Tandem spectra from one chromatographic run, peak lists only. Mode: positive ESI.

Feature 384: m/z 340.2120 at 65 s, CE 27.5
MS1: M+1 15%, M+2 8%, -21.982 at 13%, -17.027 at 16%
<mass>59.0500 65.9818 74.0881 97.0055 97.0086 149.0238 164.9208 174.1283 178.0807 210.9088 212.2526 222.8799 224.8764 322.2486</mass>
<abundance>13 14 15 26 26 33 100 16 12 14 14 29 15 29</abundance>

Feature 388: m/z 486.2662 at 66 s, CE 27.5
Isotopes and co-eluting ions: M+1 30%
<mass>119.0860 441.2096</mass>
<abundance>100 6</abundance>

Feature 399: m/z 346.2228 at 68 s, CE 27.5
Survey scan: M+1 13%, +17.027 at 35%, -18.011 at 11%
<mass>65.9455 74.9109 82.9458 88.9261 93.9922 97.0052 97.0082 98.9849 159.0421 176.0381 278.7091</mass>
<abundance>100 7 11 8 7 15 27 17 9 9 9</abundance>

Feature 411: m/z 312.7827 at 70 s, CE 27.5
<mass>80.9486 91.0549 97.0080 138.9068 149.0237 159.0211 191.0708 196.8654 209.0811 215.0837</mass>
<abundance>86 100 4 6 29 5 5 10 7 5</abundance>

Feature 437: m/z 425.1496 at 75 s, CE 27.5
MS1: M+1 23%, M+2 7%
<mass>80.9485 82.9455 89.0603 90.9772 97.0076 164.9211 180.8951 306.8525 309.2103 353.3344 364.1429 425.1499</mass>
<abundance>7 2 4 4 9 4 3 12 2 2 2 100</abundance>

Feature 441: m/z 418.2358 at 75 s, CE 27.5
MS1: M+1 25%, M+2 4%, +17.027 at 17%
<mass>97.0073 275.0681 331.1310 387.1938</mass>
<abundance>4 6 100 36</abundance>

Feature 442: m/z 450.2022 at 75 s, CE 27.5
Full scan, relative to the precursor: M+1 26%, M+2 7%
<mass>80.9485 409.1759</mass>
<abundance>5 100</abundance>

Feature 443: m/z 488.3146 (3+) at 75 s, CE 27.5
<mass>102.1283 254.8241</mass>
<abundance>100 6</abundance>

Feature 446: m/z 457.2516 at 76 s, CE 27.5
<mass>66.0970 66.0990 73.9159 80.9484 82.9456 97.0076 112.9938 119.0860 122.1321 123.1600 139.0459 146.8635 164.9208 207.2230 222.8790 276.9474 356.1312 416.1892</mass>
<abundance>100 52 12 27 17 60 14 42 13 16 14 14 43 14 18 16 55 16</abundance>

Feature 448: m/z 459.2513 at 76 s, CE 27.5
<mass>80.9486 90.9773 97.0056 97.0087 119.0861 164.9209 206.8947 216.9228 222.8798 224.8768 343.1304 358.1313 369.9634 371.8515</mass>
<abundance>100 38 33 28 29 40 24 25 29 31 26 47 19 18</abundance>

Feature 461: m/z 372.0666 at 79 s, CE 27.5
<mass>50.0760 75.8928 90.9778 97.0070 154.8676 174.9926 227.9514 257.9714 262.9436 327.0785</mass>
<abundance>20 20 25 100 21 45 30 21 23 35</abundance>

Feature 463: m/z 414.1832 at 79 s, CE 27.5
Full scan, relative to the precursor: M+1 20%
<mass>80.9486 82.9455 90.9774 97.0078 103.0760 136.0379 162.2064 180.8949 182.8906 187.1239 191.0916 218.0029 324.0538 324.7934 327.0786 350.7323 369.1251</mass>
<abundance>70 36 72 100 43 31 27 85 39 32 29 31 33 33 67 31 37</abundance>

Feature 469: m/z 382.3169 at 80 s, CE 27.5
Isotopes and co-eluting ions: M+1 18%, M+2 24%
<mass>59.0499 65.9961 65.9980 69.9438 76.0250 77.0858 80.9486 82.9456 87.0448 97.0054 97.0086 103.0758 114.0718 117.9138 164.9209 198.8625</mass>
<abundance>17 41 100 11 10 9 82 21 18 19 24 81 10 10 14 15</abundance>

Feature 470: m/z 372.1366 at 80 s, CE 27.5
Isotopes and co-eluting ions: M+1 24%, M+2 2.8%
<mass>80.9485 93.0089 96.8620 97.0080 98.9848 174.9927 196.0471 196.8662 251.0014 265.0576 275.8591 327.0790</mass>
<abundance>47 12 14 50 46 34 12 22 16 14 14 100</abundance>

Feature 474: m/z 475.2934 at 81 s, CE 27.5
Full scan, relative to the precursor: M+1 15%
<mass>55.0550 57.9810 63.9362 66.0395 66.0415 72.0816 77.0509 78.9804 80.9485 88.1128 89.1080 97.0066 139.8266 164.9215 263.2722 372.6893</mass>
<abundance>6 6 6 28 36 49 6 5 10 16 100 21 5 6 6 6</abundance>

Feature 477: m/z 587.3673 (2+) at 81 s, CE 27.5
<mass>87.0448 89.0604 97.0059 97.0087 105.0704 121.0654 131.0711 133.0861 177.1127 225.1279 343.1320 610.4519 619.2749 757.3268</mass>
<abundance>9 24 6 8 100 7 4 22 10 8 7 4 4 4</abundance>

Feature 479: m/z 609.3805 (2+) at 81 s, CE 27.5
<mass>89.0604 97.0083 103.0930 105.0704 120.5036 124.4379 131.5793 133.0862 151.6696 177.1122 217.7530 222.8785 225.1277 301.6631 333.5767 494.6192 638.2339 1197.6934</mass>
<abundance>32 15 5 100 5 5 5 25 5 7 5 7 12 5 6 5 6 6</abundance>

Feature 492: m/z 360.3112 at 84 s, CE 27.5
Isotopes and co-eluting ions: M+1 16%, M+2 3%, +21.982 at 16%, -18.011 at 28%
<mass>65.0768 80.9485 96.9224 97.0069 113.9773 136.9817 164.9211 166.9166 181.8630 209.8854 224.8769 232.7500 268.2285 333.7096</mass>
<abundance>16 30 21 97 18 16 100 17 15 15 41 15 21 15</abundance>

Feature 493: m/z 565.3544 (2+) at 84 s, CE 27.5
<mass>80.9486 87.0448 89.0605 97.0076 105.0704 106.0737 121.0653 133.0863 177.1125 193.8452 225.1278 279.3278 306.8528 417.0286 558.5524 741.9344 978.2688 998.3981</mass>
<abundance>4 6 23 12 100 6 10 20 4 4 8 4 5 4 4 4 5 6</abundance>

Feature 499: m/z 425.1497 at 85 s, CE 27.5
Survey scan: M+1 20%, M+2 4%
<mass>66.0795 66.0814 89.0605 90.9773 97.0072 107.9278 133.0861 164.9210 220.9352 306.8522 356.1400 357.1473 358.9467 365.1932 425.1501</mass>
<abundance>100 50 25 65 52 14 24 49 55 65 17 19 15 28 51</abundance>

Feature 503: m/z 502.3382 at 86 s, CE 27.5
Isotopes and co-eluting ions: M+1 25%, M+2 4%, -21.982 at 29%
<mass>80.0910 82.9457 97.0053 97.0086 222.9435 236.9391 305.2671 327.6910</mass>
<abundance>31 33 58 100 31 32 32 38</abundance>

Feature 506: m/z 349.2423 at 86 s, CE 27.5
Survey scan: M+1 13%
<mass>62.0774 63.9939 66.8938 80.9485 82.9455 90.9771 97.0080 99.8553 100.8932 126.1325 164.9208 193.1322 222.8793 228.8135 324.6551</mass>
<abundance>5 5 4 6 12 7 18 5 5 6 100 5 42 5 7</abundance>

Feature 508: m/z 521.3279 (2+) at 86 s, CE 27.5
<mass>89.0604 97.0067 105.0704 121.0652 133.0864 149.1181 177.1125 225.1281 269.1543 444.8414</mass>
<abundance>23 17 100 5 17 5 8 6 6 4</abundance>

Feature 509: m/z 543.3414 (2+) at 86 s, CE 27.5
<mass>87.0446 89.0604 97.0081 105.0704 133.0862 164.9208 166.9677 177.1126 198.7560 225.1286 269.1539 290.8670 451.1877 485.0624 737.7823 766.2203 896.5774 994.6631</mass>
<abundance>7 21 12 100 20 13 5 11 6 6 5 5 5 15 6 5 6 6</abundance>

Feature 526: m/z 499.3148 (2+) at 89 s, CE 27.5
<mass>80.9485 89.0604 90.9772 97.0059 105.0704 107.0710 133.0862 158.9645 164.9209 177.1128 226.9518 269.1544 294.8794 398.6091 563.4287 741.3801 795.4493</mass>
<abundance>6 20 19 10 100 4 17 17 13 5 33 5 4 5 4 4 4</abundance>

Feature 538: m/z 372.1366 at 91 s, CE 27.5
<mass>80.9486 82.9457 90.9773 97.0057 97.0088 98.9847 100.9071 120.9596 174.9925 241.8542 310.0992 318.1497 327.0786</mass>
<abundance>43 36 55 76 79 100 27 29 67 39 34 34 79</abundance>

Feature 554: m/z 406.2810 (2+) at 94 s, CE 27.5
<mass>65.9587 65.9607 71.5767 90.9776 97.0066 100.1456 102.7548 133.8706 164.9212 185.0814 189.4426 222.8797 259.1545 308.7580 437.4929 467.4894 724.7758 737.6658</mass>
<abundance>100 47 13 14 45 13 15 16 95 30 13 74 15 14 13 14 13 16</abundance>

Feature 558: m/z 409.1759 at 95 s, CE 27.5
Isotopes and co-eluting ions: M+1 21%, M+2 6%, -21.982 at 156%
<mass>55.0862 80.9486 86.1230 90.9773 97.0080 108.0422 147.1504 164.9210 200.8005 222.8794 224.8765 251.0468 323.1094 409.1761</mass>
<abundance>4 11 4 5 9 4 4 26 4 16 11 5 4 100</abundance>

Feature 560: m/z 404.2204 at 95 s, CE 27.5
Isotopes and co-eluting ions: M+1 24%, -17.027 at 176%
<mass>67.9447 71.0491 80.9486 82.9456 90.9775 97.0057 97.0088 164.9207 224.1669 331.1316 387.1927</mass>
<abundance>10 9 27 16 15 26 23 54 10 100 30</abundance>

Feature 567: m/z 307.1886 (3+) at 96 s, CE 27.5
<mass>66.1815 66.1835 90.9773 164.9209 180.8947 220.1777 307.1888</mass>
<abundance>7 9 5 100 8 4 63</abundance>

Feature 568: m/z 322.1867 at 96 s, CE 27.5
<mass>80.9486 97.0080 157.0498 164.9211 187.0975 246.2455</mass>
<abundance>40 100 51 36 56 37</abundance>

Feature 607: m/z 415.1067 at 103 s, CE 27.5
<mass>66.0054 66.0073 80.9486 90.9773 97.0075 119.0860 164.9210 220.9348 357.1475</mass>
<abundance>11 25 28 14 14 54 4 8 100</abundance>

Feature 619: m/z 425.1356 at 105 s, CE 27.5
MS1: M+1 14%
<mass>66.0983 80.9486 89.0602 90.9774 97.0062 97.0096 164.9209 220.9350 306.8521 357.1263 357.1475 398.1731</mass>
<abundance>37 4 6 19 8 6 9 19 11 7 100 5</abundance>

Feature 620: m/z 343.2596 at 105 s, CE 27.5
<mass>50.9132 66.0725 80.9486 90.9773 97.0059 121.0871 138.1637 148.9352 158.9644 163.0756 164.9211 168.1022 196.0971 214.1078 220.1784 240.2327 256.1555 297.2183</mass>
<abundance>8 94 100 61 18 8 10 10 11 22 35 31 27 23 31 22 9 83</abundance>

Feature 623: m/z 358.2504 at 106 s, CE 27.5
<mass>59.0500 91.0549 97.0076 149.0237 164.9208 191.0705 205.0864 209.0812 222.8794</mass>
<abundance>4 100 7 52 9 6 5 8 5</abundance>

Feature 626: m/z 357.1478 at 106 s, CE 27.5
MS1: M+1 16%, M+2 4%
<mass>82.9456 90.9773 97.0067 97.0095 115.0994 164.9211 175.0163 180.8949 220.9350 288.9210 296.7354 298.9002 300.3086 342.0952 357.1474</mass>
<abundance>3 28 7 3 3 4 3 3 25 3 3 3 3 4 100</abundance>

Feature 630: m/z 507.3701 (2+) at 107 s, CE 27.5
<mass>79.4750 80.9486 87.0447 89.0604 97.0081 126.2523 131.0702 133.0863 149.1174 164.9212 177.1126 199.1257 221.1388 265.1648 306.8519 347.1899 616.4136 755.2175</mass>
<abundance>9 9 14 93 31 9 10 100 15 14 52 20 15 10 10 10 9 9</abundance>

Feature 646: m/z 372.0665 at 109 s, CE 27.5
<mass>66.0287 90.9347 97.0074 98.0530 98.9848 107.0710 163.0692 174.9927 232.8225 327.0787 367.2878</mass>
<abundance>100 10 38 10 28 15 10 32 12 20 11</abundance>

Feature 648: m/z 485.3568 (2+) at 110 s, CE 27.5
<mass>71.0863 80.0550 80.9486 85.1019 87.0447 89.0604 97.0056 97.0085 124.0810 133.0862 146.0938 149.1175 155.0990 164.9210 177.1126 199.1260 221.1390 265.1650</mass>
<abundance>18 9 9 13 10 98 8 10 9 100 8 13 7 7 37 10 18 7</abundance>

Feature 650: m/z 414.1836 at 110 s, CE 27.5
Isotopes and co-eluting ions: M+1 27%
<mass>52.8934 80.9487 90.9773 97.0054 97.0087 102.1284 159.8660 164.9210 259.0082 279.2181 327.0791 369.1259</mass>
<abundance>28 92 71 63 100 34 32 61 30 32 69 40</abundance>

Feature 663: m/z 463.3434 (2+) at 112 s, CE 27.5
<mass>66.0628 66.0648 71.0864 85.1019 87.0447 89.0604 97.0062 97.0091 102.0681 107.0708 124.0811 133.0863 149.1177 155.0996 164.9210 177.1125 199.1257 221.1387</mass>
<abundance>13 32 20 15 12 100 9 8 9 9 6 94 17 12 7 40 16 19</abundance>

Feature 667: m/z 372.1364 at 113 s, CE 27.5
<mass>81.9178 90.9774 97.0060 98.9848 120.8709 174.9930 251.0004 265.0920 269.2676 327.0790 329.7130 361.1689</mass>
<abundance>19 48 60 48 19 22 29 20 100 59 21 21</abundance>

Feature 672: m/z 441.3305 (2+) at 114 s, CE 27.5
<mass>66.4026 66.4046 71.0864 80.0552 85.1019 87.0448 89.0604 90.9773 97.0061 102.0681 107.0709 133.0863 134.0898 149.1178 158.9644 177.1126 199.1256 221.1391</mass>
<abundance>22 8 28 8 18 9 89 34 8 9 6 100 6 12 26 40 13 15</abundance>

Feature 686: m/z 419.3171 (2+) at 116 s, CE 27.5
<mass>65.9153 65.9172 71.0863 80.9486 85.1019 87.0446 89.0604 90.9772 97.0084 107.0708 124.0811 133.0863 149.1175 155.0993 164.9210 177.1127 221.1390 222.8795</mass>
<abundance>10 58 34 8 23 16 100 8 16 10 9 90 14 8 20 46 14 13</abundance>

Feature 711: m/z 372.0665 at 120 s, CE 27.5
<mass>52.9588 90.9774 97.0069 98.9848 103.0550 103.8586 123.9183 149.8684 169.2217 174.9928 236.0167 237.0760 268.2639 269.2673 301.1126 327.0789 330.9727 331.1840</mass>
<abundance>24 28 84 61 19 24 22 19 19 50 20 23 40 100 23 49 22 22</abundance>

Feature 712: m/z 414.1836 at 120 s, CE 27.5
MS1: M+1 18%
<mass>50.8968 80.9486 82.9458 90.9776 97.0062 97.0092 164.9210 327.0789</mass>
<abundance>26 35 41 39 60 50 52 100</abundance>

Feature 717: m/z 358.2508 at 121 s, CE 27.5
<mass>60.0719 66.0188 66.0448 91.0549 96.0983 97.0080 115.9613 124.9340 148.1274 149.0236 164.9208 177.0754 182.9047 205.0867 209.0813 215.0836 222.8798 232.9086</mass>
<abundance>7 7 7 100 9 22 8 9 8 63 79 7 8 10 15 23 43 10</abundance>

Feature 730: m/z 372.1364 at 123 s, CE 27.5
<mass>66.0645 90.9772 97.0065 98.9848 102.0260 106.8891 107.9673 174.9930 223.7665 238.9386 269.2669 316.6836 327.0779 348.8654</mass>
<abundance>100 15 26 25 10 7 8 12 8 8 24 12 17 8</abundance>

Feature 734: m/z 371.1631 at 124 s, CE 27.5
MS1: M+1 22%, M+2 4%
<mass>97.0075 116.0883 147.0653 149.9075 164.9210 166.9169 260.2734 268.2637 329.0854 371.1633</mass>
<abundance>9 2 4 2 11 5 2 28 3 100</abundance>

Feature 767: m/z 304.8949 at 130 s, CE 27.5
<mass>57.0708 71.0863 85.1019 89.0605 90.9773 97.0072 107.0707 164.9210 191.1801</mass>
<abundance>18 26 22 14 100 8 5 4 5</abundance>

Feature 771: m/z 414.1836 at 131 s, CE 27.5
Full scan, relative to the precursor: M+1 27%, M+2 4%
<mass>66.0718 66.0738 80.9489 90.9774 96.9045 97.0059 97.0091 129.8839 152.8275 164.9209 234.9055 298.1366 307.2059 327.0789 335.1736 369.1268</mass>
<abundance>100 20 11 19 10 23 17 9 11 22 10 10 10 37 12 17</abundance>

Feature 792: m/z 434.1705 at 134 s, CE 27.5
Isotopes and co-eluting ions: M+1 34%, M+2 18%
<mass>58.0621 82.9460 88.9777 90.9773 97.0063 164.9209 184.0819 201.1664 235.1661 306.8521 379.1742 415.3648</mass>
<abundance>35 34 35 39 100 89 40 36 40 46 43 35</abundance>

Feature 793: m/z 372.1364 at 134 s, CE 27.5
<mass>57.0728 63.9126 66.0624 66.0640 90.9773 91.0580 97.0081 98.9848 109.1103 125.0297 160.8538 174.9926 178.1314 327.0788 345.4240 345.9054 351.8921</mass>
<abundance>8 8 18 100 28 8 31 25 8 9 9 14 8 27 9 8 10</abundance>

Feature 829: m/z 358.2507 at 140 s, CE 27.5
<mass>71.0929 91.0548 97.0056 97.0085 149.0237 159.0206 164.0298 164.9208 209.0816 215.0837 222.8794 232.9086 253.1956 263.8952 275.1413 303.2267 313.2157 318.9821</mass>
<abundance>8 90 18 21 59 10 9 100 13 26 68 20 44 9 11 8 14 8</abundance>

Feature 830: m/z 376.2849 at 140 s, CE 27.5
<mass>61.9440 77.9807 81.0517 97.0068 98.9849 100.9023 108.0082 115.9779 124.9446 148.8323 157.8658 164.9210 211.1488 222.8793 230.9887 253.1957 281.1913 313.2167</mass>
<abundance>8 10 8 23 12 8 8 8 8 8 8 37 9 12 8 100 10 34</abundance>

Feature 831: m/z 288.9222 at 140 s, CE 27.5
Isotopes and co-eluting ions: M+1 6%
<mass>90.9773 97.0070 220.9350</mass>
<abundance>100 6 19</abundance>

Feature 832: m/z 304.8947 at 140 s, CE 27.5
<mass>57.0708 71.0864 89.0604 90.9773 97.0061</mass>
<abundance>6 11 6 100 4</abundance>

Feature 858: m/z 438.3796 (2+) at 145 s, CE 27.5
<mass>66.0645 66.0663 71.0864 80.9485 89.0604 90.9772 97.0084 133.0863 149.1177 158.9646 164.9209 177.1125 195.1236 207.1231 227.2011 234.9037 239.1494 253.1284</mass>
<abundance>6 45 6 6 56 10 11 82 7 9 18 16 9 7 33 7 100 7</abundance>

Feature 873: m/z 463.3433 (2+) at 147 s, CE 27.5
<mass>66.1323 66.1343 71.0864 73.0655 80.9485 85.1019 87.0447 89.0604 91.0761 97.0059 107.0706 133.0862 155.0997 164.9210 177.1127 221.1387 223.0648 758.1512</mass>
<abundance>38 24 25 8 8 19 10 100 9 14 12 86 8 15 40 12 10 8</abundance>

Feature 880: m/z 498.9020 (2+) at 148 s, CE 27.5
<mass>80.9487 89.0603 90.9772 97.0065 105.0704 133.0864 158.9644 164.9205 177.1124 226.9519 294.8794 314.2773 362.8660 640.7952 978.0008</mass>
<abundance>7 7 40 10 5 8 52 8 4 100 18 7 9 4 4</abundance>

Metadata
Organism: Homo sapiens
Acquired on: Thermo Q Exactive Orbitrap
This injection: treatment: adipogenic differentiation cocktail; material: Adipocyte spheroids; method: ACN phase; reversed phase C18; positive mode; strain: TERT-hWA; time: day 19; extract: ACN phase
Dataset: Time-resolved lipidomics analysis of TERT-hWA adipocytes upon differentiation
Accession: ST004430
